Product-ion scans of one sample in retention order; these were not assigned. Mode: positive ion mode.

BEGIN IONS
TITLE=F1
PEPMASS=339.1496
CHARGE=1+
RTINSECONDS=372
145.103 43
159.083 48
163.078 43
173.099 55
187.115 56
189.094 44
191.109 49
201.094 60
205.089 43
205.126 45
215.110 73
219.104 66
229.126 47
233.120 76
243.105 46
247.136 42
261.116 76
275.132 59
279.129 48
293.143 52
321.138 60
339.148 100
END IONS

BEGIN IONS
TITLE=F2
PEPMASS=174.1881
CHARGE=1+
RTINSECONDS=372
56.966 2
57.071 9
58.066 2
62.061 12
71.087 8
91.055 1
114.065 1
128.052 1
128.081 2
131.087 1
132.047 2
132.091 1
146.062 28
146.108 2
148.979 1
156.047 6
156.177 10
159.082 1
174.188 100
END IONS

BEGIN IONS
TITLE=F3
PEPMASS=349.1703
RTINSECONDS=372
171.120 35
173.099 34
187.114 45
201.094 45
211.115 33
215.110 41
229.089 40
229.125 39
243.105 54
243.141 44
257.121 48
271.101 38
271.137 43
285.153 63
289.112 55
289.149 34
303.128 48
303.164 50
317.108 32
331.123 51
331.160 64
349.172 100
END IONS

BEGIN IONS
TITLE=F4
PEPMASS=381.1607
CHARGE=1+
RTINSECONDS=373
107.087 30
173.099 30
187.115 31
201.094 33
203.110 29
215.110 39
229.125 47
243.104 48
247.100 29
257.121 50
261.115 40
275.133 41
285.116 48
289.148 33
303.127 49
317.143 60
321.141 31
335.155 41
345.139 32
349.140 39
363.150 56
381.161 100
END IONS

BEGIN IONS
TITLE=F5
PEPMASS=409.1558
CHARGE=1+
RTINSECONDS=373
109.067 22
173.099 22
201.093 22
213.094 22
215.110 21
243.105 40
243.142 22
257.121 35
271.102 28
271.135 24
285.117 47
289.112 25
299.133 27
303.128 39
313.113 24
331.124 38
345.140 31
349.135 24
363.148 32
377.131 30
391.140 35
409.152 100
END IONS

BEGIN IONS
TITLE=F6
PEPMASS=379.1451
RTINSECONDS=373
199.115 25
213.095 25
227.110 30
245.121 25
255.106 29
255.142 24
259.101 29
269.122 25
273.116 34
273.152 25
287.132 31
301.112 32
301.148 28
315.127 35
315.164 33
319.125 24
333.138 32
343.159 26
347.121 25
361.133 42
361.172 45
379.144 100
END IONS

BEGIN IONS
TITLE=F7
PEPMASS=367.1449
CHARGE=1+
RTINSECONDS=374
173.098 38
187.115 33
201.094 49
205.089 34
215.110 51
229.090 47
229.125 37
243.105 47
247.099 39
257.122 32
261.116 50
271.101 39
275.132 45
289.112 58
303.127 45
303.164 33
307.123 42
321.139 43
331.155 33
349.132 53
349.174 45
367.143 100
END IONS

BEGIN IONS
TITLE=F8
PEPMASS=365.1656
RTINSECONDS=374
145.103 25
173.099 29
199.115 27
203.109 27
213.094 26
215.110 28
227.110 33
241.126 29
245.121 33
259.099 26
259.137 38
273.117 31
273.153 30
287.132 40
301.148 51
305.108 26
315.128 25
319.159 36
329.142 29
333.104 27
347.155 59
365.166 100
END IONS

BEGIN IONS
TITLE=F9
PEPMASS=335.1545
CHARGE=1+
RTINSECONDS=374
81.071 20
143.088 20
145.103 21
157.103 23
171.119 22
173.099 25
185.135 19
187.115 24
201.094 28
211.115 19
215.110 33
229.090 25
229.126 38
243.104 25
243.141 28
257.121 37
271.137 34
275.133 27
289.148 48
303.134 20
317.144 51
335.156 100
END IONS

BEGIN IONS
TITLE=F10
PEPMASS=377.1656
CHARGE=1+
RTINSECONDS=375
83.050 18
199.115 17
201.094 17
211.115 19
215.110 20
229.125 19
243.105 18
243.141 17
253.127 19
257.120 23
271.102 20
271.137 31
285.153 22
299.132 32
313.148 35
317.143 25
331.122 18
331.159 42
341.143 23
345.142 19
359.155 42
377.166 100
END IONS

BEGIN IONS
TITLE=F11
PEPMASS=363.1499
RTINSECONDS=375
171.119 12
197.099 14
201.094 14
211.115 14
213.094 13
215.109 16
229.125 18
239.111 13
243.104 19
253.127 12
257.121 23
271.137 18
275.132 13
285.117 21
289.149 13
299.132 23
303.129 19
317.143 30
331.128 18
345.139 26
345.176 16
363.154 100
END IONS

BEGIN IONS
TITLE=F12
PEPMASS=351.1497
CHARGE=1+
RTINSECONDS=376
157.103 21
171.120 21
173.099 23
187.114 20
189.094 22
199.115 27
203.110 26
213.095 21
217.088 20
217.125 24
227.110 30
231.105 30
245.120 36
259.137 31
273.117 35
287.132 32
291.128 28
305.143 43
315.127 23
319.126 23
333.138 46
351.149 100
END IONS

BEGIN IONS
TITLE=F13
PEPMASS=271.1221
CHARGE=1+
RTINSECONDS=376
55.055 19
73.066 15
83.050 5
115.077 32
151.077 4
157.052 100
165.094 4
179.073 5
193.089 6
211.117 5
END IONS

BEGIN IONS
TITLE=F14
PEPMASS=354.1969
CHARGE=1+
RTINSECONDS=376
80.051 18
88.041 47
95.087 33
102.056 9
119.087 7
140.073 11
155.109 9
157.103 5
161.098 7
166.088 11
175.114 11
202.125 17
203.110 13
205.126 7
206.121 5
207.141 5
230.121 8
234.152 16
262.148 18
294.174 77
322.170 8
354.196 100
END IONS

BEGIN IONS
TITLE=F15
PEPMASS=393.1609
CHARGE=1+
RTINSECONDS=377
171.119 15
185.099 17
213.095 15
227.111 23
229.126 15
231.105 15
241.126 20
245.120 19
255.105 17
269.121 23
273.117 15
283.137 20
287.132 28
301.113 15
301.147 19
315.127 30
329.143 27
333.139 21
347.154 33
361.136 22
375.150 36
393.160 100
END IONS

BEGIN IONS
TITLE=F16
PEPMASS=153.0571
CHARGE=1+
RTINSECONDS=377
55.019 8
79.055 9
83.050 4
97.066 42
111.046 9
125.062 100
143.072 15
153.057 11
END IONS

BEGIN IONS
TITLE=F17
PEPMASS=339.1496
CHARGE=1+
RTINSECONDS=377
83.050 35
145.104 35
159.083 37
173.099 56
187.114 34
191.110 42
201.094 44
205.126 42
215.110 54
219.105 71
229.090 35
233.120 66
243.105 37
247.099 37
261.116 73
275.132 50
279.127 43
293.144 38
303.127 39
307.124 35
321.139 46
339.146 100
END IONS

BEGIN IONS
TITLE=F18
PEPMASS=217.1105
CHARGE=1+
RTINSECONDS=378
97.066 28
111.046 23
125.062 100
143.072 6
143.088 6
153.057 71
157.088 21
157.103 8
161.099 5
171.119 9
185.083 7
189.093 5
189.130 5
199.192 7
END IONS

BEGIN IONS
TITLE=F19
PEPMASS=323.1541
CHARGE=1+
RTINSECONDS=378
157.103 29
159.083 29
161.098 29
173.099 29
175.078 33
185.099 27
189.093 41
199.115 28
203.073 27
203.110 46
217.089 43
217.126 51
231.103 38
231.141 30
245.121 41
259.137 47
263.092 33
263.130 29
277.148 40
291.134 28
305.143 55
323.155 100
END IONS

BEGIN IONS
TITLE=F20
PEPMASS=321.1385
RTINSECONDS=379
145.103 24
157.103 26
159.083 22
159.119 23
171.119 22
173.099 34
187.078 21
187.114 34
201.094 35
215.110 44
229.089 21
229.126 35
243.105 34
257.121 27
257.157 23
261.117 40
275.132 40
275.168 23
289.117 22
303.128 40
303.164 32
321.138 100
END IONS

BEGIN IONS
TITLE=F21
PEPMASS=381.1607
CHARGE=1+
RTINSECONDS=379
173.099 26
187.078 25
201.094 27
203.110 26
215.110 35
229.126 38
243.105 41
257.121 39
261.115 28
275.133 30
285.116 29
289.114 29
289.142 25
303.127 39
317.143 35
321.138 29
331.124 28
335.154 35
345.138 27
349.138 39
363.149 50
381.159 100
END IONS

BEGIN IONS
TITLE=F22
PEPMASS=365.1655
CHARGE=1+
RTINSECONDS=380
187.115 23
199.114 27
203.110 25
213.095 27
217.125 24
227.110 30
231.105 26
241.126 36
245.121 30
259.099 25
259.137 35
269.122 24
273.116 30
273.152 25
287.132 40
301.148 40
305.145 23
319.159 38
329.143 32
347.117 23
347.155 49
365.166 100
END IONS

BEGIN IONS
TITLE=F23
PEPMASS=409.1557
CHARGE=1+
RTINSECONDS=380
173.099 20
229.090 19
243.105 21
257.122 23
271.101 19
285.117 24
299.133 19
303.127 22
313.116 23
313.150 19
317.113 18
317.145 19
331.123 30
345.143 49
349.134 24
359.116 20
363.149 21
373.174 20
377.130 21
377.179 22
391.140 28
409.151 100
END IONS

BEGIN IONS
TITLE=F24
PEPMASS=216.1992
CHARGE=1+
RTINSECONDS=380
86.061 9
100.077 15
198.188 100
216.199 48
END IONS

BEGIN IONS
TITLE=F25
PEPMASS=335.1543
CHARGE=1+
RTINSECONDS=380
157.104 24
159.083 18
173.099 25
185.099 20
187.115 23
201.094 24
201.130 19
215.110 33
229.089 21
229.126 41
243.105 23
243.141 25
257.122 31
271.137 37
275.096 19
275.133 31
289.112 19
289.149 44
299.132 18
303.134 20
317.146 51
335.155 100
END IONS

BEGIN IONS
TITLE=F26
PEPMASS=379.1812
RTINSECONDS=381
213.094 49
227.110 56
231.105 43
241.126 50
255.105 52
255.142 42
259.100 41
273.117 46
283.137 42
287.132 56
301.112 56
301.148 44
315.127 56
315.164 58
319.124 47
333.138 63
333.175 40
343.159 43
347.121 43
361.133 61
361.172 65
379.182 100
END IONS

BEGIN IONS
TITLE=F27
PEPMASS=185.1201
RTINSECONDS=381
55.019 6
55.055 33
67.055 7
69.071 6
79.055 11
81.071 8
83.087 22
93.071 4
97.066 49
97.103 43
107.087 16
111.046 29
125.062 100
125.098 22
143.072 9
153.057 31
END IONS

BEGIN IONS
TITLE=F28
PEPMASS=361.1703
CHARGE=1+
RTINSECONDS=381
157.104 45
173.099 42
199.115 40
201.094 43
211.115 48
215.110 59
225.131 42
229.125 59
239.111 48
243.105 49
243.141 47
257.120 66
271.137 60
285.117 64
299.132 62
299.168 44
303.129 64
317.143 100
317.180 40
331.126 40
345.139 83
345.176 63
END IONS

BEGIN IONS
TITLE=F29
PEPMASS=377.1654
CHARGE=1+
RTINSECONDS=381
157.104 37
183.119 35
211.116 45
215.109 35
219.117 100
225.131 37
229.126 47
239.110 39
243.141 39
253.126 46
257.121 56
271.101 37
271.137 66
285.117 50
285.153 39
299.132 72
313.148 63
317.145 47
331.122 35
331.159 72
345.146 76
359.155 79
END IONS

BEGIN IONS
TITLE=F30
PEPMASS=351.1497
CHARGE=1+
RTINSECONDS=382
145.103 22
185.099 28
189.094 25
199.114 25
203.110 32
213.094 26
217.089 28
217.125 34
227.110 28
231.105 33
245.121 47
259.137 34
273.116 32
287.132 38
287.169 22
291.129 28
305.143 44
319.089 23
319.124 23
333.138 44
333.176 24
351.150 100
END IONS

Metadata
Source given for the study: environmental samples
This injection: extract: PPL solid-phase extraction; material: marine dissolved organic matter, PPL extract; method: laboratory 16
Study: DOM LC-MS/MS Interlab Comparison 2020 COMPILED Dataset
